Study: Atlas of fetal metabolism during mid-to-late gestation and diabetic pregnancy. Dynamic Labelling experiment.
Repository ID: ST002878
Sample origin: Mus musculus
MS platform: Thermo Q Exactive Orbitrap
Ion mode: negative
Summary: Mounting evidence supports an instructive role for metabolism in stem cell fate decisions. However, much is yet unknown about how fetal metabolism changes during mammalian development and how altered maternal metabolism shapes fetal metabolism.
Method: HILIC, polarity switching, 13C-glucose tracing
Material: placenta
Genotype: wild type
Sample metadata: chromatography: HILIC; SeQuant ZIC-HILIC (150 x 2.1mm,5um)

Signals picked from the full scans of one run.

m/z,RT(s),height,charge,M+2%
351.888,1370,2.6e4,-,-
128.070,1370,1.7e4,-,-
82.028,1373,2.0e5,-,-
108.019,1373,2.0e5,-,-
665.776,1373,1.9e5,-,-
632.790,1373,1.9e5,-,-
111.018,1373,1.9e5,-,-
121.039,1373,1.9e5,-,-
137.034,1373,1.9e5,-,-
110.034,1373,1.8e5,-,-
92.024,1373,1.8e5,-,-
113.034,1373,1.8e5,-,-
95.024,1373,1.8e5,-,-
685.772,1373,1.7e5,-,-
80.964,1373,1.7e5,-,-
119.023,1373,1.6e5,-,-
163.061,1373,1.5e5,-,-
99.018,1373,1.5e5,-,-
124.050,1373,1.4e5,-,-
175.061,1373,1.4e5,-,-
164.045,1373,1.4e5,-,-
97.039,1373,1.4e5,-,-
114.018,1373,1.4e5,-,-
579.808,1373,1.4e5,-,-
123.018,1373,1.3e5,-,-
152.045,1373,1.2e5,-,-
150.029,1373,1.1e5,-,-
738.754,1373,1.1e5,-,-
146.034,1373,1.1e5,-,-
166.060,1373,1.1e5,-,-
133.050,1373,1.1e5,-,-
133.039,1373,1.0e5,-,-
138.029,1373,1.0e5,-,-
771.740,1373,1.0e5,-,-
139.050,1373,9.9e4,-,-
75.007,1373,9.6e4,-,-
149.045,1373,9.6e4,-,-
127.050,1373,9.1e4,-,-
161.045,1373,8.9e4,-,-
110.023,1373,8.7e4,-,-
160.050,1373,8.6e4,-,-
140.045,1373,8.1e4,-,-
173.045,1373,7.9e4,-,-
178.061,1373,7.5e4,-,-
120.019,1373,7.5e4,-,-
135.018,1373,7.4e4,-,-
149.034,1373,7.4e4,-,-
151.050,1373,7.4e4,-,-
111.055,1373,6.7e4,-,-
176.045,1373,6.7e4,-,-
154.061,1373,6.7e4,-,-
177.077,1373,6.4e4,-,-
100.039,1373,6.3e4,-,-
191.056,1373,6.2e4,-,-
162.029,1373,5.8e4,-,-
135.055,1373,5.7e4,-,-
453.848,1373,5.5e4,-,-
155.045,1373,5.5e4,-,-
126.029,1373,5.4e4,-,-
85.003,1373,4.9e4,-,-
153.029,1373,4.9e4,-,-
84.008,1373,4.1e4,-,-
126.054,1373,3.6e4,-,-
180.040,1373,3.2e4,-,-
112.002,1373,3.2e4,-,-
190.072,1373,3.1e4,-,-
101.034,1373,3.1e4,-,-
126.018,1373,2.9e4,-,-
194.056,1373,2.7e4,-,-
217.072,1373,2.6e4,-,-
172.061,1373,2.5e4,-,-
87.055,1373,2.5e4,-,-
127.038,1373,2.5e4,-,-
190.061,1373,2.4e4,-,-
115.013,1373,2.4e4,-,-
147.055,1373,2.2e4,-,-
221.067,1373,2.0e4,-,-
640.777,1373,1.9e4,-,-
120.055,1376,2.0e5,-,-
130.039,1376,1.8e5,-,-
145.050,1376,1.8e5,-,-
150.066,1376,1.6e5,-,-
123.055,1376,1.6e5,-,-
118.039,1376,1.4e5,-,-
81.044,1376,1.3e5,-,-
131.035,1376,1.3e5,-,-
121.050,1376,1.3e5,-,-
72.008,1376,1.1e5,-,-
162.066,1376,1.0e5,-,-
187.061,1376,9.9e4,-,-
112.039,1376,9.8e4,-,-
189.077,1376,9.3e4,-,-
291.199,1376,7.8e4,-,-
159.066,1376,7.5e4,-,-
147.066,1376,7.4e4,-,-
82.040,1376,7.2e4,-,-
116.024,1376,7.1e4,-,-
138.066,1376,7.0e4,-,-
202.072,1376,6.2e4,-,-
115.050,1376,6.1e4,-,-
201.077,1376,5.6e4,-,-
108.055,1376,5.5e4,-,-
214.072,1376,5.3e4,-,-
162.951,1376,5.0e4,-,-
146.071,1376,4.9e4,-,-
82.973,1376,4.9e4,-,-
144.055,1376,4.6e4,-,-
90.008,1376,4.6e4,-,-
174.066,1376,4.4e4,-,-
124.039,1376,4.1e4,-,-
277.183,1376,3.9e4,-,-
122.970,1376,3.7e4,-,-
94.976,1376,3.3e4,-,-
180.076,1376,3.3e4,-,-
216.088,1376,3.3e4,-,-
198.077,1376,3.2e4,-,-
96.055,1376,3.0e4,-,-
185.045,1376,2.9e4,-,-
122.961,1376,2.9e4,-,-
135.066,1376,2.7e4,-,-
111.044,1376,2.6e4,-,-
138.054,1376,2.5e4,-,-
297.152,1380,2.2e5,-,-
148.951,1380,2.2e5,-,-
269.247,1380,1.8e5,-,-
176.940,1380,1.7e5,-,-
156.953,1380,1.6e5,-,-
77.968,1380,1.5e5,-,-
78.965,1380,1.1e5,-,-
241.216,1380,1.1e5,-,-
173.956,1380,9.1e4,-,-
232.923,1380,8.7e4,-,-
79.955,1380,8.5e4,-,-
299.258,1380,7.1e4,-,-
156.907,1380,7.1e4,-,-
272.882,1380,6.0e4,-,-
155.945,1380,5.8e4,-,-
384.874,1380,5.5e4,-,-
300.915,1380,5.5e4,-,-
434.853,1380,4.6e4,-,-
250.035,1380,4.1e4,-,-
474.845,1380,4.0e4,-,-
118.003,1380,3.7e4,-,-
540.817,1380,3.7e4,-,-
417.860,1380,2.4e4,-,-
646.782,1380,1.9e4,-,-
125.096,1380,1.4e4,-,-
170.117,1383,1.9e5,-,-
221.153,1383,1.6e5,-,-
220.145,1383,1.6e5,-,-
292.191,1383,1.6e5,-,-
109.940,1383,1.5e5,-,-
226.180,1383,1.5e5,-,-
114.935,1383,1.4e5,-,-
290.028,1383,1.3e5,-,-
133.064,1383,1.2e5,-,-
139.936,1383,1.1e5,-,-
134.984,1383,1.0e5,-,-
207.138,1383,9.5e4,-,-
381.201,1383,8.7e4,-,-
272.017,1383,8.6e4,-,-
186.112,1383,8.4e4,-,-
260.128,1383,6.2e4,-,-
111.936,1383,6.1e4,-,-
110.938,1383,5.7e4,-,-
166.060,1383,4.9e4,-,-
78.958,1383,4.3e4,-,-
166.045,1383,4.3e4,-,-
216.933,1383,4.1e4,-,-
126.903,1383,3.7e4,-,-
168.057,1383,3.3e4,-,-
141.936,1383,3.2e4,-,-
280.941,1383,3.0e4,-,-
235.180,1386,1.6e5,-,-
331.266,1386,1.5e5,1,-
200.956,1386,1.2e5,-,-
266.928,1386,1.1e5,-,-
240.948,1386,6.9e4,-,-
306.920,1386,6.3e4,-,-
236.164,1386,4.0e4,-,-
108.020,1386,3.9e4,-,-
145.122,1386,2.0e4,-,-
366.887,1386,1.8e4,-,-
346.912,1386,1.7e4,-,-
150.000,1386,1.3e4,-,-
372.891,1390,5.5e4,-,-
163.111,1393,1.4e5,-,-
162.952,1393,3.7e4,-,-
332.899,1393,3.0e4,-,-
438.863,1393,2.9e4,-,-
122.961,1393,2.9e4,-,-
183.080,1393,2.6e4,-,-
91.637,1393,1.1e4,-,-
183.024,1397,1.2e4,-,-
224.082,1400,2.1e4,-,-
439.861,1403,1.4e4,-,-
133.990,1403,1.3e4,-,-
125.059,1403,1.2e4,-,-
215.091,1403,1.1e4,-,-
763.250,1407,1.4e4,-,-
